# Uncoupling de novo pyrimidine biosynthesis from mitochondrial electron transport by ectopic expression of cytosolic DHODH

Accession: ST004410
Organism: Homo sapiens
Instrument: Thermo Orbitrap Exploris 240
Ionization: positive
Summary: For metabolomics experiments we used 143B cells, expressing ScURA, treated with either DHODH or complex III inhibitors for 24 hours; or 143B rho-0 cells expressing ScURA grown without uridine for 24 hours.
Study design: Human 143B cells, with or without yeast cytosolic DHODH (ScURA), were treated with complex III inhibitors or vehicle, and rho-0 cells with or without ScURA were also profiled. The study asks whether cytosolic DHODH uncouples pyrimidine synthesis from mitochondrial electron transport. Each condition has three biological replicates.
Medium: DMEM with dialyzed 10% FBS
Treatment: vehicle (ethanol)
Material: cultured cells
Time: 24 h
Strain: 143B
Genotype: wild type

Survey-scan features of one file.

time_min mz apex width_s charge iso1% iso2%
1.14 78.504 7.2e4 6 - - -
1.15 724.528 1.1e6 11 1 54 11
1.15 718.540 3.2e5 12 1 53 -
1.15 720.555 2.8e5 11 1 37 -
1.15 680.481 2.7e5 12 1 52 -
1.15 794.572 2.5e5 10 1 54 -
1.15 692.559 2.2e5 11 1 45 -
1.15 702.543 2.2e5 13 1 53 -
1.15 731.607 2.1e5 11 1 59 -
1.15 663.454 1.8e5 13 1 58 -
1.15 728.559 1.5e5 12 - - -
1.15 678.507 1.3e5 10 - - -
1.15 774.544 1.3e5 11 1 64 -
1.15 336.311 1.1e5 14 - - -
1.15 729.591 9.8e4 8 - - -
1.15 460.294 9.0e4 10 - - -
1.17 746.571 1.2e6 11 1 50 12
1.17 768.555 1.2e6 12 1 48 15
1.17 718.575 1.0e6 12 - - -
1.17 814.633 8.5e5 11 1 48 18
1.17 752.560 8.5e5 11 1 51 15
1.17 772.586 6.4e5 11 1 50 -
1.17 796.622 6.4e5 11 1 50 19
1.17 763.594 4.6e5 11 - - -
1.17 745.558 3.8e5 11 - - -
1.17 720.592 3.5e5 11 1 52 -
1.17 796.587 2.3e5 12 - - -
1.17 538.519 2.1e5 11 1 35 -
1.17 785.652 1.8e5 8 1 72 -
1.17 818.607 1.7e5 9 1 61 -
1.17 760.540 1.4e5 12 1 48 -
1.17 780.590 1.4e5 10 - - -
1.17 730.575 1.4e5 13 1 72 -
1.17 824.652 1.3e5 9 - - -
1.17 82.956 1.0e5 10 - - -
1.17 502.374 1.0e5 11 - - -
1.17 702.563 9.7e4 7 - - -
1.17 424.363 9.1e4 6 - - -
1.17 81.619 8.0e4 7 - - -
1.17 190.148 7.4e4 5 - - -
1.17 538.163 7.2e4 4 - - -
1.17 87.736 7.1e4 7 - - -
1.17 786.563 6.9e4 6 - - -
1.18 744.590 9.9e5 11 - - -
1.18 772.622 7.8e5 11 1 48 -
1.18 813.685 7.8e5 12 1 53 -
1.18 813.621 5.1e5 10 - - -
1.18 774.637 4.6e5 11 1 50 16
1.18 770.607 4.2e5 11 1 47 -
1.18 400.244 3.5e5 20 1 23 -
1.18 776.560 2.9e5 11 1 46 -
1.18 822.638 1.6e5 11 1 62 -
1.18 742.575 1.5e5 8 - - -
1.18 787.667 1.5e5 9 - - -
1.18 87.624 1.5e5 10 - - -
1.18 369.352 1.4e5 15 - - -
1.18 297.083 1.3e5 12 - - -
1.18 754.538 1.3e5 11 1 60 -
1.18 779.579 1.3e5 11 - - -
1.18 862.632 1.3e5 7 - - -
1.18 799.605 1.2e5 9 - - -
1.18 622.408 1.1e5 10 - - -
1.18 860.616 1.1e5 8 - - -
1.18 437.346 1.0e5 6 - - -
1.18 596.335 9.9e4 15 - - -
1.18 708.512 9.6e4 8 - - -
1.18 691.461 9.3e4 9 - - -
1.18 480.369 8.8e4 11 - - -
1.18 226.927 8.8e4 8 - - -
1.18 466.353 8.6e4 7 - - -
1.18 638.572 7.8e4 6 - - -
1.20 800.617 2.7e5 11 1 61 22
1.20 811.668 2.1e5 11 1 38 -
1.20 383.218 2.0e5 16 - - -
1.20 498.379 1.4e5 12 - - -
1.20 798.602 1.3e5 12 - - -
1.20 648.630 1.2e5 12 1 67 -
1.20 676.455 1.1e5 11 - - -
1.20 840.647 1.1e5 9 - - -
1.20 84.509 1.0e5 12 - - -
1.20 484.364 9.4e4 16 - - -
1.20 613.182 8.8e4 9 - - -
1.20 438.321 7.0e4 8 - - -
1.23 365.207 1.5e5 17 - - -
1.23 816.704 1.2e5 11 - - -
1.23 633.419 1.1e5 12 - - -
1.23 380.337 8.9e4 14 - - -
1.23 444.332 8.4e4 13 - - -
1.23 223.064 8.0e4 13 - - -
1.23 726.535 7.9e4 4 - - -
1.24 470.348 4.7e5 17 1 40 -
1.24 280.162 1.8e5 19 - - -
1.24 486.306 1.3e5 15 - - -
1.24 548.335 1.1e5 12 - - -
1.24 411.322 1.1e5 13 - - -
1.24 166.107 1.1e5 156 - - -
1.24 385.306 1.1e5 11 - - -
1.24 466.316 9.3e4 13 - - -
1.24 350.327 8.8e4 11 - - -
1.26 550.351 2.3e5 16 - - -
1.26 205.086 1.4e5 19 - - -
1.26 343.169 1.2e5 22 - - -
1.26 484.327 1.2e5 10 - - -
1.26 257.190 1.2e5 23 - - -
1.26 356.280 1.1e5 21 - - -
1.26 524.335 1.1e5 14 - - -
1.26 370.295 8.2e4 10 - - -
1.26 456.332 7.7e4 7 - - -
1.28 572.335 4.0e5 20 1 35 -
1.28 323.186 1.7e5 21 - - -
1.28 340.248 1.3e5 10 - - -
1.28 342.264 1.3e5 22 - - -
1.28 488.358 9.1e4 13 - - -
1.28 410.254 8.7e4 8 - - -
1.28 260.168 8.3e4 5 - - -
1.29 279.159 1.1e6 20 - - -
1.29 311.185 9.7e5 10 1 21 -
1.29 221.117 8.3e5 18 1 17 -
1.29 277.180 8.2e5 17 1 16 -
1.29 442.317 4.7e5 16 1 25 -
1.29 295.191 4.2e5 14 - - -
1.29 328.212 4.0e5 10 - - -
1.29 267.172 3.5e5 14 - - -
1.29 297.243 2.7e5 16 - - -
1.29 356.243 2.7e5 10 - - -
1.29 262.144 2.4e5 22 - - -
1.29 293.175 2.4e5 17 - - -
1.29 413.254 2.3e5 15 - - -
1.29 430.280 1.9e5 19 - - -
1.29 295.227 1.9e5 17 - - -
1.29 429.249 1.6e5 16 - - -
1.29 315.175 1.5e5 22 - - -
1.29 359.164 1.2e5 14 - - -
1.29 384.238 1.1e5 7 - - -
1.29 481.364 9.2e4 7 - - -
1.29 499.374 8.3e4 8 - - -
1.29 458.312 7.9e4 13 - - -
1.29 281.248 7.1e4 8 - - -
1.31 397.259 6.9e5 18 - - -
1.31 246.152 5.6e5 9 - - -
1.31 295.210 3.0e5 18 - - -
1.31 522.319 2.1e5 20 - - -
1.31 316.212 1.6e5 13 - - -
1.31 299.185 1.5e5 11 - - -
1.31 299.258 1.4e5 17 - - -
1.31 400.281 1.4e5 11 - - -
1.31 325.201 1.3e5 14 - - -
1.31 415.212 1.3e5 13 - - -
1.31 286.238 1.1e5 28 - - -
1.31 309.170 1.1e5 11 - - -
1.31 244.137 9.9e4 6 - - -
1.31 482.348 9.1e4 13 - - -
1.31 848.771 7.2e4 8 - - -
1.32 530.288 6.3e5 21 - - -
1.32 344.243 5.2e5 18 - - -
1.32 259.190 3.1e5 18 - - -
1.32 279.232 2.7e5 18 - - -
1.32 312.217 2.7e5 11 - - -
1.32 269.211 2.6e5 18 - - -
1.32 281.175 2.6e5 14 - - -
1.32 322.238 2.5e5 18 - - -
1.32 554.288 1.7e5 21 - - -
1.32 271.227 1.5e5 21 - - -
1.32 445.233 1.3e5 16 - - -
1.32 165.055 1.2e5 18 - - -
1.32 232.137 1.1e5 4 - - -
1.32 191.179 1.1e5 14 - - -
1.32 282.279 1.1e5 6 - - -
1.32 326.196 1.1e5 5 - - -
1.32 524.298 1.1e5 13 - - -
1.32 404.221 1.0e5 7 - - -
1.32 311.222 1.0e5 8 - - -
1.32 255.232 9.9e4 12 - - -
1.32 331.002 9.9e4 8 - - -
1.32 556.304 9.6e4 11 - - -
1.32 257.150 9.0e4 9 - - -
1.32 876.802 8.1e4 10 - - -
1.32 297.170 7.0e4 7 - - -
1.34 341.316 2.8e5 17 - - -
1.34 369.227 1.5e5 12 - - -
1.34 309.206 1.4e5 13 - - -
1.34 298.201 1.4e5 19 - - -
1.34 343.133 1.3e5 18 - - -
1.34 344.207 1.3e5 7 - - -
1.34 255.196 1.2e5 11 - - -
1.34 228.232 1.1e5 21 - - -
1.34 207.117 1.1e5 8 - - -
1.34 400.306 1.0e5 19 - - -
1.34 178.107 9.4e4 54 - - -
1.34 402.249 7.6e4 8 - - -
1.35 343.332 4.7e5 16 1 28 -
1.35 227.201 4.2e5 16 - - -
1.35 259.169 3.6e5 19 - - -
1.35 502.293 3.4e5 17 - - -
1.35 105.070 3.2e5 15 - - -
1.35 367.132 2.5e5 10 - - -
1.35 324.217 2.4e5 21 - - -
1.35 496.304 2.0e5 19 - - -
1.35 237.149 1.9e5 16 - - -
1.35 398.262 1.9e5 17 - - -
